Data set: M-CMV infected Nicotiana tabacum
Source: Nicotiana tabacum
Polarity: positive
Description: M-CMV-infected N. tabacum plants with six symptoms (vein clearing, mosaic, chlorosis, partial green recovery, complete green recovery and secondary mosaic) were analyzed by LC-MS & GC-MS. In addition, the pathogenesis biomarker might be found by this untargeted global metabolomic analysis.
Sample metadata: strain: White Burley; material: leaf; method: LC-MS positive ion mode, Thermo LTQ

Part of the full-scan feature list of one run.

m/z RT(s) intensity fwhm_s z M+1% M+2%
843.5 234 1.8e4 3 1 52 -
89.1 234 1.3e4 17 - - -
310.2 234 1.3e4 9 - - -
856.1 234 1.1e4 3 - - -
510.4 234 1.1e4 9 - - -
395.3 235 6.7e4 2 1 32 -
232.0 235 2.5e4 11 - - -
619.6 235 2.0e4 2 1 61 -
415.4 235 1.4e4 2 - - -
323.4 235 1.4e4 5 - - -
463.0 235 1.2e4 4 - - -
501.4 235 1.2e4 5 - - -
389.4 235 4.6e4 2 - - -
390.3 235 2.9e4 3 - - -
250.2 235 2.4e4 2 - - -
518.2 235 2.0e4 4 - - -
193.2 235 3.3e4 2 - - -
517.8 235 2.1e4 4 - - -
86.3 236 3.3e4 4 - - -
467.4 236 2.1e4 3 - - -
123.0 236 1.8e4 36 - - -
520.2 236 1.3e4 5 - - -
319.1 236 5.0e4 2 - - -
519.3 236 2.2e4 3 - - -
341.2 236 1.7e4 3 - - -
364.2 236 1.2e4 6 - - -
541.5 236 1.2e4 2 - - -
362.3 237 3.4e4 2 - - -
476.5 237 2.3e4 2 - - -
363.3 237 2.3e4 2 - - -
80.2 237 1.7e4 2 - - -
314.2 237 1.7e4 9 - - -
477.3 237 1.5e4 4 - - -
355.3 238 3.0e4 2 - - -
356.3 238 2.8e4 2 - - -
361.4 238 2.2e4 3 - - -
351.2 238 2.2e4 4 - - -
333.3 238 2.0e4 2 - - -
367.4 238 1.4e4 4 - - -
345.4 238 1.3e4 3 - - -
357.3 238 1.3e4 2 - - -
352.2 238 1.3e4 2 - - -
306.1 238 2.5e4 3 - - -
399.1 238 2.0e4 3 - - -
221.2 238 1.9e4 3 - - -
339.2 238 1.7e4 3 - - -
255.2 238 1.6e4 3 - - -
334.3 238 1.1e4 3 - - -
238.2 238 3.9e4 2 - - -
489.3 238 2.3e4 2 - - -
524.4 238 1.7e4 3 - - -
525.3 238 1.4e4 3 - - -
359.3 238 1.3e4 7 - - -
618.4 238 1.3e4 2 - - -
218.1 239 5.5e4 2 - - -
219.1 239 2.4e4 3 - - -
518.9 239 1.3e4 7 - - -
265.2 239 1.2e4 7 - - -
307.2 239 1.1e4 3 - - -
326.3 239 3.7e4 2 - - -
327.3 239 1.6e4 3 - - -
297.2 239 1.2e4 3 - - -
520.2 239 1.2e4 5 - - -
303.3 240 6.3e4 3 - - -
604.1 240 5.6e4 2 - - -
603.1 240 5.3e4 1 - - -
627.3 240 4.5e4 2 - - -
605.1 240 3.9e4 2 - - -
262.2 240 2.4e4 2 - - -
401.2 240 1.8e4 2 - - -
496.4 240 1.6e4 4 1 53 -
573.4 240 1.6e4 5 - - -
474.1 240 1.6e4 5 - - -
629.2 240 1.5e4 1 - - -
404.3 240 1.4e4 2 - - -
402.2 240 1.3e4 2 - - -
419.4 240 1.2e4 19 - - -
626.3 240 5.7e4 3 - - -
821.3 240 4.5e4 2 - - -
86.3 240 3.3e4 3 - - -
242.1 240 3.1e4 2 - - -
323.2 240 2.9e4 2 - - -
624.4 240 2.6e4 2 - - -
527.4 240 2.5e4 3 1 53 -
441.2 240 1.4e4 12 - - -
529.3 240 1.2e4 4 - - -
387.4 240 1.1e4 7 - - -
187.0 240 3.7e4 30 - - -
290.1 240 1.9e4 3 - - -
536.2 240 1.8e4 3 - - -
394.3 240 1.4e4 6 - - -
511.5 240 1.3e4 3 - - -
398.3 240 1.2e4 4 - - -
452.2 241 2.1e4 3 - - -
431.1 241 1.4e4 3 - - -
338.1 241 1.3e4 6 - - -
499.5 241 1.2e4 2 - - -
408.2 241 1.2e4 5 - - -
381.4 241 3.1e4 2 - - -
840.3 241 2.2e4 2 1 61 -
292.3 241 1.9e4 6 - - -
453.3 241 1.2e4 4 - - -
367.2 241 1.2e4 4 - - -
225.2 242 5.2e4 3 - - -
308.2 242 4.1e4 2 - - -
346.2 242 3.3e4 3 - - -
282.2 242 2.8e4 3 - - -
247.2 242 2.4e4 3 - - -
457.2 242 1.6e4 3 - - -
248.1 242 1.2e4 6 - - -
313.3 242 1.7e4 3 - - -
413.4 243 2.7e4 4 - - -
133.0 243 2.1e4 57 - - -
526.3 243 1.3e4 10 - - -
291.2 243 1.2e4 6 - - -
334.2 243 1.2e4 10 - - -
331.3 243 1.1e4 3 - - -
169.1 243 5.8e4 25 - - -
475.9 243 5.0e4 2 - - -
459.2 243 4.4e4 2 1 36 16
246.1 243 3.6e4 3 - - -
481.3 243 3.1e4 3 1 40 -
104.0 243 2.2e4 61 - - -
328.3 243 1.3e4 14 - - -
380.4 243 1.3e4 7 - - -
854.3 243 1.2e4 6 - - -
373.5 243 1.2e4 5 - - -
468.3 243 1.1e4 3 - - -
340.3 243 1.9e4 4 - - -
373.2 243 1.9e4 4 - - -
474.9 243 1.7e4 1 - - -
622.0 243 1.5e4 2 - - -
879.4 243 1.2e4 3 - - -
845.5 244 6.4e4 4 1 50 21
822.5 244 5.1e4 3 - - -
523.4 244 2.2e4 2 - - -
101.0 244 1.8e4 53 - - -
867.5 244 1.2e4 5 - - -
441.4 244 1.1e4 10 - - -
192.1 244 4.9e4 3 - - -
507.5 244 1.2e4 13 - - -
194.1 245 2.2e4 11 - - -
455.7 245 1.2e4 4 - - -
286.4 245 2.7e4 7 - - -
392.2 245 2.1e4 13 - - -
365.4 245 1.8e4 3 - - -
307.4 245 1.6e4 5 - - -
377.4 245 1.2e4 11 - - -
411.4 245 1.2e4 4 - - -
981.3 246 2.0e4 2 1 52 -
82.3 246 1.2e4 7 - - -
131.1 246 1.2e4 10 - - -
235.1 247 3.2e4 4 - - -
405.4 247 1.5e4 5 - - -
538.4 247 1.4e4 3 - - -
94.1 247 4.1e4 73 - - -
242.1 247 3.8e4 4 - - -
249.2 247 3.8e4 2 - - -
98.9 247 3.1e4 139 - - -
404.4 247 3.1e4 4 - - -
268.2 247 2.5e4 3 - - -
836.8 247 2.1e4 4 - - -
868.7 247 1.9e4 3 - - -
269.2 247 1.9e4 3 - - -
535.8 247 1.9e4 3 1 55 -
267.4 247 1.8e4 3 - - -
644.5 247 1.3e4 3 - - -
457.5 248 2.9e4 3 1 40 -
451.9 248 2.5e4 3 - - -
298.2 248 1.7e4 4 - - -
440.6 248 1.2e4 5 - - -
179.3 248 2.7e4 12 - - -
454.3 248 1.9e4 6 - - -
191.1 248 6.9e4 2 - - -
157.1 249 2.0e4 35 - - -
117.1 249 1.2e4 21 - - -
253.2 249 1.1e4 4 - - -
160.2 249 2.1e4 20 - - -
251.2 249 1.7e4 3 - - -
208.2 250 3.6e4 6 - - -
239.2 250 2.0e4 9 - - -
231.2 250 1.9e4 4 - - -
492.4 250 1.8e4 3 - - -
493.5 250 1.5e4 3 - - -
394.3 250 1.3e4 3 - - -
520.1 250 6.9e4 2 1 42 -
525.5 250 5.3e4 2 1 24 -
305.2 250 4.6e4 3 - - -
531.3 250 1.7e4 3 1 46 -
828.4 250 1.3e4 4 1 37 -
293.4 250 1.3e4 6 - - -
553.4 251 4.4e4 2 1 50 -
389.3 251 3.7e4 2 - - -
299.3 251 2.8e4 2 - - -
519.3 251 2.7e4 3 - - -
757.6 251 2.5e4 2 1 50 -
753.1 251 2.5e4 1 - - -
390.3 251 2.1e4 3 - - -
411.4 251 1.4e4 3 - - -
323.1 251 1.2e4 2 - - -
345.3 251 1.2e4 3 - - -
486.6 251 1.1e4 4 - - -
321.3 251 1.1e4 3 - - -
241.2 251 5.9e4 2 - - -
216.2 251 4.1e4 3 - - -
353.3 251 3.6e4 2 1 25 -
991.5 251 2.6e4 2 1 78 -
483.4 251 2.1e4 3 - - -
449.4 251 2.0e4 1 - - -
155.1 251 1.8e4 5 - - -
485.5 251 1.6e4 2 - - -
272.4 251 1.6e4 4 - - -
428.1 251 1.4e4 3 - - -
606.2 252 3.7e4 2 1 28 -
331.2 252 2.1e4 3 - - -
368.2 252 1.8e4 3 - - -
330.3 252 1.4e4 8 - - -
373.3 252 1.3e4 3 - - -
593.3 252 2.5e4 3 1 42 -
421.4 252 1.2e4 4 - - -
555.3 252 2.4e4 2 1 55 -
538.0 252 2.1e4 4 - - -
837.1 252 1.4e4 7 - - -
226.1 253 3.4e4 2 - - -
341.4 253 3.7e4 4 - - -
489.9 253 1.9e4 3 - - -
254.2 253 1.9e4 2 - - -
194.3 254 4.8e4 3 - - -
255.2 254 2.5e4 3 - - -
405.8 254 2.4e4 2 - - -
357.2 254 2.2e4 2 - - -
356.3 254 2.1e4 3 - - -
240.2 254 1.7e4 4 - - -
215.1 254 1.6e4 2 - - -
488.6 254 1.5e4 3 - - -
490.5 254 1.4e4 5 - - -
463.4 254 1.3e4 4 - - -
458.3 254 1.2e4 3 - - -
459.5 254 2.7e4 2 1 37 28
454.0 254 2.3e4 2 - - -
259.2 254 2.1e4 4 - - -
274.1 254 1.9e4 4 - - -
522.4 254 1.9e4 2 - - -
489.4 254 1.8e4 7 - - -
410.3 254 1.6e4 3 - - -
243.2 254 1.5e4 4 - - -
276.0 255 3.0e4 1 - - -
449.6 255 2.9e4 2 - - -
390.3 255 2.5e4 3 - - -
257.1 255 2.2e4 3 - - -
523.4 255 2.0e4 7 - - -
370.3 255 1.2e4 12 - - -
309.2 255 5.0e4 2 1 35 -
260.1 255 3.1e4 2 1 28 -
308.6 255 2.5e4 4 - - -
793.4 255 2.3e4 2 1 60 -
821.1 255 1.8e4 4 - - -
120.1 255 1.2e4 14 - - -
376.4 255 1.2e4 3 - - -
238.1 255 4.1e4 2 - - -
549.2 256 5.0e4 3 1 53 -
362.2 256 3.0e4 3 - - -
367.4 256 1.6e4 6 - - -
484.2 256 1.5e4 3 - - -
512.5 256 1.2e4 3 - - -
432.4 256 1.2e4 3 - - -
237.2 256 3.2e4 2 - - -
406.3 256 2.6e4 2 - - -
346.2 257 2.4e4 2 - - -
492.3 257 2.1e4 2 - - -
977.7 257 2.0e4 2 - - -
976.5 257 2.0e4 2 - - -
419.2 257 1.6e4 3 - - -
464.4 257 1.3e4 1 - - -
267.3 257 1.2e4 6 - - -
338.4 257 1.1e4 4 - - -
268.0 257 6.6e4 2 - - -
433.4 257 4.2e4 3 1 24 20
823.9 257 3.2e4 4 - - -
273.2 257 1.6e4 4 - - -
418.4 257 1.2e4 2 - - -
807.4 258 5.1e4 2 1 39 -
829.5 258 3.2e4 2 1 49 -
286.4 258 3.3e4 7 - - -
880.4 258 1.3e4 3 1 69 -
178.1 259 2.2e4 2 - - -
157.1 259 1.9e4 14 - - -
365.3 259 1.7e4 3 - - -
394.4 259 1.6e4 3 - - -
879.5 259 1.3e4 10 - - -
399.4 259 1.2e4 5 - - -
128.0 259 1.1e4 8 - - -
265.2 259 1.4e4 3 - - -
520.2 259 3.8e4 2 1 36 -
519.3 259 2.4e4 2 - - -
282.2 259 1.8e4 5 - - -
525.4 259 1.8e4 4 - - -
283.2 259 1.7e4 3 - - -
266.2 259 1.3e4 9 - - -
405.3 260 4.1e4 2 - - -
226.1 260 3.4e4 2 - - -
208.1 260 2.5e4 5 - - -
404.3 260 2.1e4 2 - - -
390.2 260 2.0e4 2 - - -
839.5 260 1.4e4 2 - - -
488.0 260 6.4e4 2 - - -
493.3 260 3.3e4 2 1 46 -
300.3 260 3.0e4 2 - - -
315.3 260 1.4e4 6 - - -
381.4 261 2.7e4 3 - - -
344.4 261 2.1e4 3 - - -
823.1 261 2.0e4 6 - - -
291.3 261 1.9e4 3 - - -
290.3 261 4.3e4 2 - - -
303.4 261 2.5e4 7 - - -
357.3 261 6.0e4 2 - - -
352.0 261 5.6e4 1 1 25 -
330.3 261 2.8e4 3 - - -
331.3 261 2.4e4 3 - - -
375.3 261 1.7e4 4 - - -
351.5 261 1.6e4 3 - - -
588.3 261 1.1e4 6 - - -
805.5 262 3.9e4 3 - - -
377.3 262 3.5e4 2 - - -
459.4 262 3.3e4 3 - - -
419.1 262 2.7e4 2 1 45 -
334.3 262 1.5e4 4 - - -
757.5 262 1.2e4 2 1 57 -
454.4 262 1.2e4 4 - - -
206.0 262 6.5e4 2 - - -
752.0 262 3.0e4 2 - - -
211.1 262 2.8e4 3 - - -
189.1 262 2.7e4 6 - - -
440.3 262 2.6e4 2 - - -
445.4 262 1.6e4 3 - - -
418.3 262 1.1e4 2 - - -
122.1 263 2.0e4 19 - - -
606.0 263 1.3e4 2 - - -
225.1 263 2.6e4 3 - - -
423.4 263 1.3e4 7 - - -
383.8 263 1.2e4 5 - - -
176.1 264 1.9e4 8 - - -
244.2 264 1.5e4 16 - - -
492.4 264 1.5e4 3 - - -
428.3 264 1.3e4 2 - - -
381.4 264 4.3e4 5 1 31 -
429.3 264 1.2e4 6 - - -
86.4 265 3.8e4 6 - - -
880.2 265 2.4e4 4 - - -
380.4 265 1.1e4 7 - - -
258.2 265 3.4e4 2 - - -
540.2 265 3.0e4 2 - - -
823.3 265 2.4e4 3 - - -
539.3 265 1.9e4 2 - - -
385.4 265 1.6e4 4 - - -
293.2 265 1.5e4 5 - - -
903.9 265 1.4e4 10 - - -
734.2 265 1.1e4 2 - - -
296.0 266 4.4e4 3 - - -
545.5 266 2.3e4 3 1 51 -
263.2 266 1.5e4 2 - - -
264.2 266 1.2e4 8 - - -
278.6 266 3.6e4 2 - - -
449.4 266 1.4e4 2 - - -
969.2 266 1.4e4 2 - - -
448.3 266 2.2e4 4 - - -
587.5 266 1.8e4 3 - - -
486.3 266 1.6e4 3 - - -
836.8 266 1.4e4 6 - - -
262.2 266 1.2e4 6 - - -
500.4 266 1.1e4 8 - - -
395.4 267 2.6e4 2 - - -
835.0 267 1.9e4 5 - - -
850.7 267 1.8e4 3 - - -
390.1 267 1.5e4 5 - - -
887.7 267 1.5e4 4 - - -
82.4 267 1.4e4 4 - - -
866.5 267 1.4e4 2 - - -
582.4 267 1.3e4 6 - - -
588.5 267 1.3e4 4 - - -
838.2 267 1.2e4 5 - - -
851.5 267 6.5e4 2 1 57 -
845.5 267 5.0e4 2 1 57 -
863.5 267 3.8e4 2 1 56 -
376.2 267 3.1e4 2 - - -
268.2 267 2.6e4 2 - - -
251.2 267 2.4e4 5 - - -
457.5 267 2.3e4 3 - - -
859.9 267 2.1e4 3 - - -
872.1 267 1.8e4 3 1 37 -
439.5 267 1.8e4 4 - - -
881.0 267 1.6e4 4 - - -
585.6 267 1.6e4 3 - - -
867.7 267 1.5e4 4 - - -
839.6 267 1.4e4 3 - - -
868.8 267 1.3e4 4 - - -
684.4 267 1.3e4 4 - - -
689.7 267 1.3e4 2 1 63 -
373.5 267 1.2e4 4 - - -
891.4 267 1.2e4 3 - - -
